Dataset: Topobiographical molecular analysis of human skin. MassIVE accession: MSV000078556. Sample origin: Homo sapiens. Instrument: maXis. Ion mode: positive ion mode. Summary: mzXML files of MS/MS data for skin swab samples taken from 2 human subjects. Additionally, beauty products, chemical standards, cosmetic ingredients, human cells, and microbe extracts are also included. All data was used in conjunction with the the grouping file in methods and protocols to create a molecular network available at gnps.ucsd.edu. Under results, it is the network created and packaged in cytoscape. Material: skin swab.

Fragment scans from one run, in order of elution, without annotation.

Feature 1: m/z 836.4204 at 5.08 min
# m/e;Rel. Int. [%]
814.968;26
794.734;26
781.320;32
760.348;37
700.325;44
699.323;100
639.306;55
580.296;25
549.330;27
541.239;42
519.260;26
399.217;29
339.193;32
336.946;23
281.161;24
279.175;44
267.160;26
193.101;29
125.058;32
117.070;50
116.059;37
93.081;22

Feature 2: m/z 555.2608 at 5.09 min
# m/e;Rel. Int. [%]
553.326;33
553.234;50
497.221;31
495.216;100
485.033;23
377.131;24
366.141;23
348.118;28
311.187;24
310.208;24
308.079;25
293.212;34
293.178;26
261.113;26
227.128;23
173.132;35
145.104;34
143.107;22
141.113;25
132.086;36
131.086;51
117.068;54

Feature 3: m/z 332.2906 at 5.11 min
# m/e;Rel. Int. [%]
330.295;10
297.691;7
295.230;7
295.198;7
293.180;6
287.157;8
277.207;6
245.152;6
240.089;7
226.036;7
211.180;7
182.034;7
150.064;27
149.059;100
143.097;6
137.104;7
135.115;8
123.084;6
122.083;11
106.040;6
105.034;46
95.048;7

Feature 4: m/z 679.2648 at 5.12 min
# m/e;Rel. Int. [%]
631.237;8
558.272;8
523.278;8
520.081;9
493.309;9
493.203;9
367.140;9
366.140;17
365.137;100
353.309;7
338.105;13
337.196;7
337.107;44
324.700;9
294.164;8
290.845;9
275.063;8
267.248;8
223.110;8
133.096;9
107.062;8
105.086;7

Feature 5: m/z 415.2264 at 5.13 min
# m/e;Rel. Int. [%]
413.367;7
412.270;9
396.316;6
349.652;6
345.171;6
332.149;6
295.147;6
293.210;6
287.201;6
285.176;6
258.171;5
239.122;6
213.036;6
211.133;5
201.117;5
161.135;6
147.064;9
136.082;9
133.067;12
120.088;23
119.086;100
107.085;10

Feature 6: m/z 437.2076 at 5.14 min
# m/e;Rel. Int. [%]
435.273;100
435.229;21
421.300;24
399.073;19
379.285;21
340.165;20
337.197;20
323.136;23
298.247;20
281.174;20
239.171;22
238.075;19
223.136;18
223.098;18
217.083;20
206.190;20
201.111;20
187.036;21
149.023;31
142.079;18
122.069;22
119.097;21

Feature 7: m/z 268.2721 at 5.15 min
# m/e;Rel. Int. [%]
251.062;34
245.089;100
236.085;88
231.155;36
227.083;49
212.207;32
211.204;33
178.059;55
177.094;32
169.051;30
168.935;36
156.046;29
144.108;33
140.986;32
135.120;32
135.081;64
129.067;29
125.064;30
108.998;41
107.089;29
105.065;29
98.976;32

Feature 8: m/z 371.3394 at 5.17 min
# m/e;Rel. Int. [%]
269.266;25
268.262;100
259.202;3
109.102;4
95.087;4

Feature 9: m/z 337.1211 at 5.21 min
# m/e;Rel. Int. [%]
335.219;100
334.213;9
321.220;8
319.185;8
294.234;7
293.207;9
275.214;7
265.178;7
259.026;7
258.153;8
248.135;8
226.221;7
221.962;10
209.208;7
209.145;9
153.082;7
149.096;7
132.050;7
127.071;8
119.875;8
106.042;8
101.027;8

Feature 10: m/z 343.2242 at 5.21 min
# m/e;Rel. Int. [%]
341.239;7
326.300;7
319.125;7
308.296;14
307.219;7
303.119;7
272.152;8
227.212;8
217.074;7
189.113;8
183.136;7
171.027;7
165.075;7
164.082;13
163.129;7
163.075;100
153.090;7
149.132;7
132.981;7
123.079;12
106.036;8
105.033;49

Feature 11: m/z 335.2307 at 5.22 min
# m/e;Rel. Int. [%]
317.218;25
299.185;30
293.183;36
288.156;36
285.066;42
280.238;34
278.215;28
222.071;30
219.215;31
201.162;34
177.123;30
177.068;39
153.050;33
152.068;31
151.094;39
150.063;69
149.060;100
143.083;55
137.096;31
130.063;34
106.034;33
93.066;40

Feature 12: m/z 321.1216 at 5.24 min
# m/e;Rel. Int. [%]
319.191;78
305.710;36
302.133;33
263.161;37
261.107;35
259.170;100
243.105;89
231.101;35
228.088;33
215.026;37
186.110;35
185.109;42
176.084;61
167.074;32
147.080;64
143.950;35
139.078;33
135.078;35
128.059;33
122.923;35
110.843;33
105.072;58

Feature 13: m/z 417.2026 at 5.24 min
# m/e;Rel. Int. [%]
415.253;12
363.244;13
361.227;12
295.192;14
289.176;11
282.135;11
281.131;12
269.074;11
259.100;11
255.143;11
219.139;11
219.036;12
185.121;13
184.130;13
181.075;13
179.096;14
155.111;14
135.081;24
120.087;16
119.086;100
106.075;12
105.032;24

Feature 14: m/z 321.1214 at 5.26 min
# m/e;Rel. Int. [%]
307.155;72
295.903;100
294.338;97
269.114;66
266.247;76
261.146;66
211.139;66
211.099;79
203.178;93
181.091;72
176.080;72
171.139;69
149.132;66
149.052;72
139.961;69
137.055;66
118.987;76
109.032;66
105.031;83
95.091;100

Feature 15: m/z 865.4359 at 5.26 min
# m/e;Rel. Int. [%]
822.381;3
821.386;7
452.172;3
434.209;3
433.208;3
389.179;5
265.149;3
261.135;4
237.109;3
218.107;3
217.107;20
175.077;3
173.080;23
156.072;5
155.070;100
137.058;3
127.076;7
113.059;4
112.046;3
111.043;12
101.060;4
99.042;4

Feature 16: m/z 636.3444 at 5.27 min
# m/e;Rel. Int. [%]
592.616;11
560.277;21
559.270;100
550.818;10
500.259;14
499.249;19
379.216;14
335.181;19
321.191;9
319.192;31
280.172;10
260.175;26
259.169;55
215.995;9
211.064;9
199.149;37
143.086;21
135.081;9
131.086;11
121.100;9
105.067;14
91.053;9

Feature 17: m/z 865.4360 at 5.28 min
# m/e;Rel. Int. [%]
821.385;5
477.235;4
371.216;4
345.160;4
217.107;16
174.085;3
173.080;24
156.074;12
155.070;100
127.076;8
111.043;22

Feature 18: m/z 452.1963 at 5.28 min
# m/e;Rel. Int. [%]
442.723;17
435.262;20
431.144;18
373.237;17
363.165;17
361.114;41
358.158;19
329.118;18
295.113;17
291.072;35
273.066;23
263.148;17
255.051;24
251.081;100
245.078;17
233.077;23
217.108;44
171.001;19
155.071;46
145.017;17
127.072;30
111.042;21

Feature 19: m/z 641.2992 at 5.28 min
# m/e;Rel. Int. [%]
623.284;48
561.287;54
452.177;41
429.247;44
335.219;94
285.096;44
210.060;38
207.134;38
199.148;60
197.013;51
190.122;48
178.109;38
177.094;41
161.101;38
145.100;40
132.093;40
131.085;100
128.061;87
119.083;40
117.068;65
105.069;70
95.087;43

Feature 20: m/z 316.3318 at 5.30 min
# m/e;Rel. Int. [%]
301.219;29
293.118;16
279.230;21
269.048;12
260.218;11
255.175;11
253.228;15
253.190;12
244.108;14
243.204;11
243.114;14
226.069;14
201.148;11
178.999;13
178.162;11
150.063;30
149.060;100
138.085;14
129.085;11
109.100;14
106.085;13
105.035;32

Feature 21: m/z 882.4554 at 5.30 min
# m/e;Rel. Int. [%]
867.424;22
866.406;27
865.409;72
802.351;20
780.332;13
651.251;13
553.570;13
549.055;13
433.208;13
389.183;15
367.227;14
317.131;13
295.185;14
217.108;41
173.082;25
156.073;30
155.071;100
151.074;13
127.073;14
117.069;13
111.042;26
105.073;14

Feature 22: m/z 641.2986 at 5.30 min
# m/e;Rel. Int. [%]
622.624;40
581.269;44
484.229;39
469.133;42
455.173;40
394.099;44
287.120;44
199.147;85
177.113;39
167.089;40
159.112;37
155.076;69
143.086;100
129.067;65
123.044;37
120.095;40
117.070;74
115.059;37
113.101;39
111.082;50
105.031;40
95.085;68

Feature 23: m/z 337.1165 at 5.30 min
# m/e;Rel. Int. [%]
335.219;100
319.181;14
309.092;15
303.117;10
295.144;12
284.096;12
282.079;14
271.002;13
266.056;12
246.275;17
223.169;16
222.125;12
212.073;12
203.084;14
195.128;13
180.137;19
180.044;19
165.070;13
130.060;13
125.993;12
109.100;14
105.002;17

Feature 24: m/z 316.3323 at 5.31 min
# m/e;Rel. Int. [%]
301.219;20
279.227;15
273.101;7
253.263;7
209.104;6
207.807;6
194.814;6
169.092;5
163.156;7
150.061;10
149.060;100
125.104;6
113.131;8
111.081;5
106.087;12
106.036;6
105.034;21

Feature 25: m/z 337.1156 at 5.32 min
# m/e;Rel. Int. [%]
335.220;100
335.179;9
296.098;8
277.069;8
267.053;14
253.137;7
249.939;9
245.146;7
239.953;8
238.096;8
235.212;8
214.099;8
202.173;8
192.076;8
176.074;8
163.073;7
163.043;8
150.981;8
150.059;9
149.060;7
135.076;8
97.970;8

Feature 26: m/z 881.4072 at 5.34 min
# m/e;Rel. Int. [%]
878.539;66
878.450;71
878.413;100
865.440;68
802.116;68
583.853;61
545.701;73
538.313;73
480.271;73
450.953;59
373.183;68
363.176;59
362.116;59
345.108;63
265.220;61
258.141;61
257.068;59
221.112;59
207.114;63
154.075;68
109.069;59
93.072;59

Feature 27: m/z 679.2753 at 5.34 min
# m/e;Rel. Int. [%]
675.399;4
581.170;4
522.751;3
521.288;3
409.902;4
367.147;7
366.139;22
365.226;7
365.189;7
365.135;100
363.208;4
362.120;3
351.707;3
338.108;17
337.106;41
332.116;3
252.106;3
237.131;3
202.043;3
195.114;5
124.997;3
105.036;4

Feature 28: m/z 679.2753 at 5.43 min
# m/e;Rel. Int. [%]
677.421;6
659.435;5
645.365;3
544.281;4
521.797;4
464.245;3
454.270;3
444.126;4
389.220;5
373.225;5
367.137;4
366.137;29
365.136;100
339.252;4
338.104;11
337.105;68
327.195;3
257.052;4
198.117;5
170.094;4
149.056;7
99.042;4

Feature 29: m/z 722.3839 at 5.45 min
# m/e;Rel. Int. [%]
646.307;37
645.312;100
587.295;10
586.292;10
585.291;11
526.258;12
465.247;10
406.228;12
405.226;25
365.135;11
345.204;39
285.182;38
226.159;11
225.163;28
169.098;10
155.084;12
145.100;16
143.089;11
141.072;12
131.086;10
128.058;11
117.067;13

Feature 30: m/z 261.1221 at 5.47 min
# m/e;Rel. Int. [%]
259.285;100
244.166;36
243.218;45
233.230;30
225.178;33
223.100;30
218.991;30
213.157;39
203.180;28
190.865;37
175.015;33
165.093;28
161.126;28
138.094;30
137.126;31
135.120;40
117.038;36
105.070;61

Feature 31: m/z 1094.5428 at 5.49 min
# m/e;Rel. Int. [%]
1017.462;95
979.426;70
957.426;51
799.362;84
739.329;75
679.296;49
657.329;45
559.272;45
477.263;51
417.246;100
357.222;47
274.172;45
273.164;47
251.087;54
245.132;44
237.169;44
223.147;45
197.134;48
157.099;64
155.083;56
131.084;45
117.070;45

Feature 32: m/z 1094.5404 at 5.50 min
# m/e;Rel. Int. [%]
1018.434;49
1017.445;60
957.419;63
919.388;74
799.347;76
679.310;56
417.244;99
357.219;81
325.184;61
277.160;70
273.160;54
259.146;97
247.149;54
245.128;81
233.128;46
219.115;56
205.101;47
187.114;71
179.087;51
173.131;50
167.089;64
119.085;100

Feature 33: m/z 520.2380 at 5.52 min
# m/e;Rel. Int. [%]
503.189;10
466.297;6
402.184;5
337.282;7
337.125;26
297.196;5
294.107;16
293.101;59
280.151;5
231.209;6
193.086;14
173.115;5
163.073;8
150.062;12
149.059;100
149.027;5
127.075;5
119.084;5
109.064;5
106.050;5
106.029;5
105.033;20

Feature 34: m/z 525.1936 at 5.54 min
# m/e;Rel. Int. [%]
523.320;79
489.352;88
465.508;65
447.277;53
409.145;70
393.262;53
338.132;53
337.241;58
311.202;67
310.140;65
289.215;67
288.148;58
282.218;53
279.239;70
235.132;79
206.092;65
190.122;56
155.110;56
153.086;56
144.112;53
121.101;100
91.055;56

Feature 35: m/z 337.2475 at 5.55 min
# m/e;Rel. Int. [%]
335.216;100
327.230;45
300.268;47
297.059;42
294.016;42
281.248;72
275.204;49
264.720;43
257.243;40
246.230;40
234.909;43
230.092;43
222.076;40
221.156;77
217.191;45
190.140;45
156.143;49
155.135;40
149.060;45
127.944;55
122.106;42
110.101;40

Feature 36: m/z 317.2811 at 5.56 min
# m/e;Rel. Int. [%]
300.258;8
299.262;16
281.249;16
264.241;12
263.236;8
254.266;7
245.226;11
233.222;6
221.117;6
193.163;8
179.142;6
163.147;7
161.130;8
155.141;16
151.067;6
150.064;20
149.060;100
141.131;14
137.097;7
109.104;7
107.086;6
105.034;17

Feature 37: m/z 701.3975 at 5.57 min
# m/e;Rel. Int. [%]
698.485;40
665.422;38
565.112;38
544.304;40
540.326;49
539.323;59
483.289;40
431.246;41
407.244;75
390.168;44
366.944;40
363.189;49
343.178;40
291.190;40
290.109;38
288.070;38
287.163;48
225.163;62
163.074;100
121.108;40
105.073;38
105.032;59

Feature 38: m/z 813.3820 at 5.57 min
# m/e;Rel. Int. [%]
810.398;66
805.970;41
753.335;58
732.358;89
598.840;38
574.269;47
573.262;49
547.786;38
505.294;38
312.203;66
252.182;53
251.178;100
209.132;49
185.130;38
168.095;51
167.087;42
145.097;40
131.083;59
129.072;74
117.069;56
105.070;40
91.055;71

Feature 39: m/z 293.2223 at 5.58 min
# m/e;Rel. Int. [%]
277.214;26
276.206;19
275.199;23
229.200;17
224.138;25
223.133;100
201.012;17
191.144;22
189.817;17
175.104;17
170.117;30
165.161;21
165.131;25
151.111;27
149.097;22
139.113;17
131.084;18
123.116;28
107.086;21
105.069;17
100.087;18
95.050;31

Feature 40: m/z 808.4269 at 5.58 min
# m/e;Rel. Int. [%]
733.365;23
732.350;47
731.348;100
672.334;42
551.282;20
493.309;18
492.269;35
491.263;34
432.243;32
431.244;53
373.232;19
371.220;30
313.210;19
311.200;26
252.181;22
251.181;38
195.117;29
170.103;26
167.086;25
145.099;24
143.084;29
129.071;30

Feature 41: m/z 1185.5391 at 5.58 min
# m/e;Rel. Int. [%]
1126.502;74
1125.485;54
1067.452;53
1066.462;97
1065.442;67
1006.425;100
1005.426;93
947.411;69
946.412;90
945.409;70
886.382;46
825.354;46
765.349;69
504.281;50
443.250;50
384.241;50
317.188;44
311.129;51
259.145;49
258.139;69
193.093;44
105.071;46

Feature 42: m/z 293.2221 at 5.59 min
# m/e;Rel. Int. [%]
291.190;10
282.158;8
275.200;33
247.205;14
223.134;21
209.109;11
205.112;12
191.140;8
179.106;11
177.128;24
165.128;10
163.109;15
159.113;9
152.114;11
151.112;100
149.133;12
141.089;18
135.082;10
121.102;8
121.064;8
119.084;9
109.103;14

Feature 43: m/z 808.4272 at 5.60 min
# m/e;Rel. Int. [%]
806.390;20
732.351;58
731.350;100
491.262;34
431.244;62
372.225;19
371.220;63
311.204;49
251.178;63
209.134;30
197.136;30
195.117;27
181.103;19
167.089;22
157.101;27
155.088;18
145.101;26
131.084;21
129.068;19
117.071;25
105.070;44
93.071;22

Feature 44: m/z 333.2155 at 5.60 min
# m/e;Rel. Int. [%]
323.146;3
316.196;3
315.238;4
315.194;5
274.864;4
272.122;4
151.066;7
150.064;13
149.060;100
148.851;4
133.100;4
105.034;43
103.055;3

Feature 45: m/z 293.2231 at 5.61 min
# m/e;Rel. Int. [%]
291.196;11
275.198;24
269.142;8
257.193;10
252.161;8
247.167;10
231.221;9
209.110;13
195.107;13
177.126;17
161.101;8
160.125;8
159.117;15
152.117;12
151.112;100
149.130;9
135.115;8
119.083;17
117.074;11
109.105;8
106.068;8
95.054;8

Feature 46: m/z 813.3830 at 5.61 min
# m/e;Rel. Int. [%]
811.424;73
811.268;56
733.357;71
517.289;58
513.244;60
511.265;50
491.269;50
453.223;58
382.707;54
311.208;81
252.183;71
251.179;100
200.119;54
196.120;81
193.098;50
181.103;67
167.083;63
165.069;77
145.099;83
144.093;71
137.097;77
133.100;83

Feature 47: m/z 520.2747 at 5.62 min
# m/e;Rel. Int. [%]
518.311;6
498.493;5
370.131;6
369.128;6
349.168;5
343.115;5
282.164;5
265.106;11
261.103;5
255.190;5
252.142;5
239.131;7
231.109;5
229.920;5
221.116;10
169.102;6
164.080;20
163.076;100
149.025;15
118.902;4
117.090;15
105.033;19

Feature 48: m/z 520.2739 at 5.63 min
# m/e;Rel. Int. [%]
467.320;9
460.203;9
401.235;9
370.138;10
369.132;11
363.137;9
323.155;9
318.165;9
265.103;13
243.110;8
221.115;11
207.062;10
199.074;9
184.070;12
164.076;17
163.075;100
149.023;12
143.086;10
124.999;12
117.090;32
109.102;14
105.033;21

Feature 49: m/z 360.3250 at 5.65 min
# m/e;Rel. Int. [%]
340.219;4
305.241;6
301.175;4
265.131;4
248.184;6
239.235;4
208.058;4
189.072;4
167.137;4
164.078;11
163.115;4
163.075;100
155.004;4
149.055;5
139.110;7
136.050;5
128.058;4
123.085;4
122.090;4
107.016;5
105.033;31
104.071;10

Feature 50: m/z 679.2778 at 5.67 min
# m/e;Rel. Int. [%]
677.448;4
676.360;4
585.534;5
567.814;4
546.298;4
519.209;4
367.137;4
366.139;16
365.264;4
365.214;4
365.136;100
352.124;10
351.119;34
339.114;5
338.109;11
337.103;35
227.124;4
226.059;4
220.101;4
187.008;4
143.106;3
111.080;3

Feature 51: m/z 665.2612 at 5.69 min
# m/e;Rel. Int. [%]
628.370;3
541.702;3
455.285;4
437.345;3
365.149;3
353.122;9
352.123;37
351.120;100
343.214;3
339.118;4
338.108;13
337.105;96
334.787;3
320.143;3
317.672;3
257.128;4
255.231;4
242.107;3
226.145;3
203.132;4
126.099;3
105.071;4

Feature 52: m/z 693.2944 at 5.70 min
# m/e;Rel. Int. [%]
689.460;5
679.449;5
657.418;6
656.394;5
595.749;6
426.206;5
424.312;4
381.115;6
377.207;8
366.137;26
365.136;100
353.122;7
352.127;10
351.121;55
328.677;6
301.130;5
277.170;5
244.085;4
229.121;5
227.058;5
151.076;4
139.047;5

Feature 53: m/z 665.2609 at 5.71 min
# m/e;Rel. Int. [%]
661.385;4
646.543;4
645.537;4
584.860;4
498.261;4
495.805;5
485.381;4
475.370;4
432.076;4
429.171;4
353.132;8
352.123;25
351.120;100
339.111;4
338.241;4
338.107;21
337.104;59
258.117;4
221.132;4
219.105;4
218.185;4
173.115;4

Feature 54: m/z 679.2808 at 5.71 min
# m/e;Rel. Int. [%]
647.251;5
498.208;5
466.214;5
456.750;5
455.217;5
409.301;4
367.135;5
366.139;15
365.189;4
365.135;100
356.078;5
353.116;9
352.123;11
351.121;61
338.108;15
337.104;52
331.161;5
292.083;4
258.127;5
247.198;4
209.155;4
196.028;5

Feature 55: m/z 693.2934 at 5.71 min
# m/e;Rel. Int. [%]
691.380;12
671.357;8
657.323;9
655.383;12
648.263;9
588.361;12
579.290;8
485.284;8
462.945;8
462.120;8
381.225;12
366.136;18
365.135;100
352.120;15
351.119;66
350.982;10
251.068;8
248.914;9
246.083;9
215.144;8
209.139;8
131.084;8

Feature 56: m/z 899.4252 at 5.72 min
# m/e;Rel. Int. [%]
818.394;38
599.300;43
540.269;31
539.254;68
480.240;42
479.240;49
419.216;37
337.216;100
278.194;43
277.196;75
223.146;33
220.119;42
209.131;41
207.117;46
193.099;27
192.095;36
179.086;31
141.070;37
130.080;31
119.084;51
117.075;41
105.071;40

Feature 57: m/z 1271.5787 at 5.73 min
# m/e;Rel. Int. [%]
1268.571;46
1267.573;55
1213.539;36
1213.486;38
1212.501;34
1211.503;67
1153.485;45
1152.488;43
1151.483;100
1093.477;38
1092.471;41
1091.470;65
1031.442;75
973.427;30
972.418;37
971.422;32
912.426;31
852.391;32
851.378;52
349.200;30
251.141;32
121.066;29

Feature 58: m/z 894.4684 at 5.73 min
# m/e;Rel. Int. [%]
819.389;35
818.394;59
817.380;100
659.311;46
517.283;37
479.248;34
457.249;27
397.239;36
337.213;58
277.194;57
249.159;45
207.116;39
195.115;38
193.099;47
183.117;45
181.106;26
167.084;25
157.101;28
155.089;36
143.080;33
131.084;38
91.057;35

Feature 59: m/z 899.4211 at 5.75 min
# m/e;Rel. Int. [%]
849.833;68
819.380;46
818.397;51
599.277;49
539.254;58
458.264;42
337.218;52
277.198;82
223.149;100
213.157;46
207.114;82
197.129;42
195.113;44
194.106;41
181.101;43
167.085;52
157.101;40
155.088;54
153.068;42
143.083;51
131.085;41
91.056;49

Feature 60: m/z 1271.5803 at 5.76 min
# m/e;Rel. Int. [%]
1269.580;73
1269.510;67
1267.566;77
1266.567;49
1212.514;56
1211.515;88
1152.492;81
1151.483;86
1091.475;90
1032.445;83
1031.443;76
972.408;100
971.421;58
913.383;56
791.364;67
650.327;45
649.349;56
589.303;38
299.189;45
263.146;52
209.134;53
191.084;48

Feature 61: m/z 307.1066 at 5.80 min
# m/e;Rel. Int. [%]
292.203;24
291.247;15
291.193;100
266.136;16
263.194;26
246.898;15
245.185;23
209.028;14
167.114;16
165.088;24
163.108;14
163.075;98
147.077;14
145.068;14
143.075;13
135.117;13
135.076;22
127.113;14
125.097;15
117.089;17
107.088;15
105.032;40

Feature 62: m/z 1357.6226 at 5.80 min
# m/e;Rel. Int. [%]
1355.624;20
1354.650;31
1354.598;18
1352.598;20
1300.570;19
1299.546;46
1298.548;100
1297.543;65
1239.515;17
1238.527;49
1237.533;75
1179.503;29
1178.509;29
1177.511;40
1117.481;61
1057.441;36
998.441;21
877.416;18
616.328;17
513.307;19
496.286;18
385.213;22

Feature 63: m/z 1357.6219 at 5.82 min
# m/e;Rel. Int. [%]
1355.609;39
1354.614;38
1353.602;23
1352.642;22
1298.539;60
1297.546;92
1240.514;23
1238.532;58
1237.517;100
1178.502;47
1177.503;42
1118.482;33
1117.486;43
1058.458;20
1057.462;25
878.397;22
495.290;24
271.148;18
269.159;20
257.155;19
243.126;20
217.099;18
